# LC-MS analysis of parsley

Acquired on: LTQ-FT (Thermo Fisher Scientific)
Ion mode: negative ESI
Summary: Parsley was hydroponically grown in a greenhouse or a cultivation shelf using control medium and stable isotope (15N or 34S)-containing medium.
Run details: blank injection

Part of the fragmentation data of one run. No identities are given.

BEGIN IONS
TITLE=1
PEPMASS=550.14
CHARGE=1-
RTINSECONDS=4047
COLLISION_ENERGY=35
201.96 81
219.83 601
454.31 999
503.88 99
514.14 387
531.33 41
END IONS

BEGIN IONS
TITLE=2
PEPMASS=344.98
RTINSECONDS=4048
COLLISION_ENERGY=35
281.03 999
283.29 44
309.27 69
326.37 43
327.33 360
END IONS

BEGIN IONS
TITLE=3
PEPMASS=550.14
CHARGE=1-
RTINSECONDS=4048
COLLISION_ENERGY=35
203.84 134
219.78 114
220.99 101
221.96 553
456.25 999
463.80 112
514.23 254
516.21 195
533.37 84
534.93 73
END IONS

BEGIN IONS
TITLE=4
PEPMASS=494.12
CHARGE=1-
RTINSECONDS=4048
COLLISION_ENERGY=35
447.28 90
448.13 50
455.21 293
456.27 999
457.34 674
458.31 725
476.08 112
END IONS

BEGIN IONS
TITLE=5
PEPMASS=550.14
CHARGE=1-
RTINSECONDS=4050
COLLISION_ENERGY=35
201.95 155
219.90 972
454.21 999
504.45 84
514.16 311
532.54 174
END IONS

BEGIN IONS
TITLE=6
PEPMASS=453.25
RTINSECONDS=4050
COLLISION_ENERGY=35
200.99 65
407.35 999
434.81 83
435.61 73
END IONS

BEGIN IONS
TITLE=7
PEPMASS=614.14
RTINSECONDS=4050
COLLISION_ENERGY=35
369.12 291
429.52 259
436.45 237
517.33 209
567.76 999
568.51 415
578.96 226
585.91 228
591.84 507
597.69 311
END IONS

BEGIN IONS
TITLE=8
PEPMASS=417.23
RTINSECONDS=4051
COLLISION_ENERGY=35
335.19 85
343.30 66
353.38 648
371.12 999
373.49 67
379.27 129
381.05 98
382.32 82
387.34 67
399.12 158
END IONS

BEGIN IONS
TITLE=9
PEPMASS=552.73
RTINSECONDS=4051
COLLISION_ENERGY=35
203.93 86
219.90 82
221.83 488
222.81 72
456.30 999
457.15 146
488.19 68
506.19 115
514.29 212
516.37 307
END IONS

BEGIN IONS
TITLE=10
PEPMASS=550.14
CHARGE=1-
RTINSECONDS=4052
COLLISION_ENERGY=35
201.88 217
219.92 549
454.27 999
464.90 69
512.27 83
514.23 268
526.98 70
END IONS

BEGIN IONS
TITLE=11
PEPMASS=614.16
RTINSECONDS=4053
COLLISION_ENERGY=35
343.69 300
432.58 237
517.35 551
530.10 182
571.14 364
575.94 177
582.45 694
592.22 352
595.77 999
596.38 351
END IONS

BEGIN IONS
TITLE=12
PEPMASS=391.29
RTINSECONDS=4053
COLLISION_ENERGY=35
282.99 47
327.45 218
332.64 47
337.43 64
345.19 999
355.54 73
373.21 112
END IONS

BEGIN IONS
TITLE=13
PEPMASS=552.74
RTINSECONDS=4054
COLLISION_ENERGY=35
203.93 151
219.98 160
221.89 728
455.57 96
456.30 999
457.32 134
514.20 113
516.24 196
534.33 94
535.11 82
END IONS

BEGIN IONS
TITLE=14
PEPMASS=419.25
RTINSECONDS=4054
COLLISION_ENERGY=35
327.29 72
333.10 53
355.29 999
362.98 63
372.77 158
373.40 699
375.05 146
384.09 111
400.42 161
401.53 321
END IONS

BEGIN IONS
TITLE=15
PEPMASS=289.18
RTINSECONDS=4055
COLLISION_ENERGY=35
271.21 999
END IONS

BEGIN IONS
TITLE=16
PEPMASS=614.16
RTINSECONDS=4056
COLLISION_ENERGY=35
408.46 278
423.35 254
452.29 92
454.73 67
517.67 421
546.65 155
552.67 102
567.92 999
569.91 155
595.60 214
END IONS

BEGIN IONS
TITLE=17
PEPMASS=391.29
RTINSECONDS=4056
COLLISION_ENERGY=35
269.15 70
295.02 95
327.40 468
329.56 67
344.77 245
345.38 999
347.21 65
353.10 66
373.18 498
374.39 75
END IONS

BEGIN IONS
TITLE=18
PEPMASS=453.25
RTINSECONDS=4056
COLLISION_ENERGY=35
200.91 73
385.09 75
407.35 999
434.96 86
439.24 44
END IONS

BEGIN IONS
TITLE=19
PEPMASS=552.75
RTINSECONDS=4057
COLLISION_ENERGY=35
203.86 227
221.78 942
454.30 68
455.17 81
456.23 999
457.15 150
514.26 202
516.01 212
516.81 136
534.25 85
END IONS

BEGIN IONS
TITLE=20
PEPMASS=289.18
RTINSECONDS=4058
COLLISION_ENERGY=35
271.20 999
273.27 45
END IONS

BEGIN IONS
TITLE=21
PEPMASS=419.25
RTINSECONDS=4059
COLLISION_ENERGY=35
305.11 69
325.34 84
337.39 245
355.21 539
363.47 67
373.16 999
376.47 64
391.18 60
401.07 146
413.33 64
END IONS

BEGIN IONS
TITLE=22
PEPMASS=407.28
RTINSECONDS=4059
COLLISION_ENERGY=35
293.06 82
310.96 858
312.04 171
339.31 55
343.37 420
361.28 617
363.24 62
371.29 52
389.22 999
END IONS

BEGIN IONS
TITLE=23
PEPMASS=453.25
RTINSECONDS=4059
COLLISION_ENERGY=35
200.89 80
407.36 999
417.25 42
435.18 57
END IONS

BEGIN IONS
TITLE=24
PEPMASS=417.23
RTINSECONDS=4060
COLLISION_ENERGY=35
275.77 68
329.39 78
335.14 363
348.89 103
353.42 999
371.11 788
383.56 113
398.69 138
399.32 341
402.26 69
END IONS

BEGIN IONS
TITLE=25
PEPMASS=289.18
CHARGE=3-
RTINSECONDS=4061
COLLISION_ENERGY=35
271.21 999
END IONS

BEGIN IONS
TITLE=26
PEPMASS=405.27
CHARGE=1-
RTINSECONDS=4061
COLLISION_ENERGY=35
292.96 102
293.93 71
310.96 999
312.03 142
329.39 177
343.41 545
361.32 870
371.32 73
389.19 667
389.84 82
END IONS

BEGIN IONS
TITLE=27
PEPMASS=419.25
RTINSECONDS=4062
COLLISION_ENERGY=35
244.31 58
337.17 58
355.32 700
365.53 77
373.23 999
375.48 101
384.19 133
389.40 82
401.32 203
402.35 57
END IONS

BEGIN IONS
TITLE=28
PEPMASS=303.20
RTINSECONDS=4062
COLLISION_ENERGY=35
285.20 999
END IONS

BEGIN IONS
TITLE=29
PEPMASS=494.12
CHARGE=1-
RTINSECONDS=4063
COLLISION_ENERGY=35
435.87 67
447.37 145
448.53 61
455.44 374
456.31 999
457.21 495
458.28 731
471.03 55
475.79 81
476.99 93
END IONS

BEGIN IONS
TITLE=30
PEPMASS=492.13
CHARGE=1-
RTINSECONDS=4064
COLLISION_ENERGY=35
445.37 166
454.24 479
455.26 343
456.32 999
END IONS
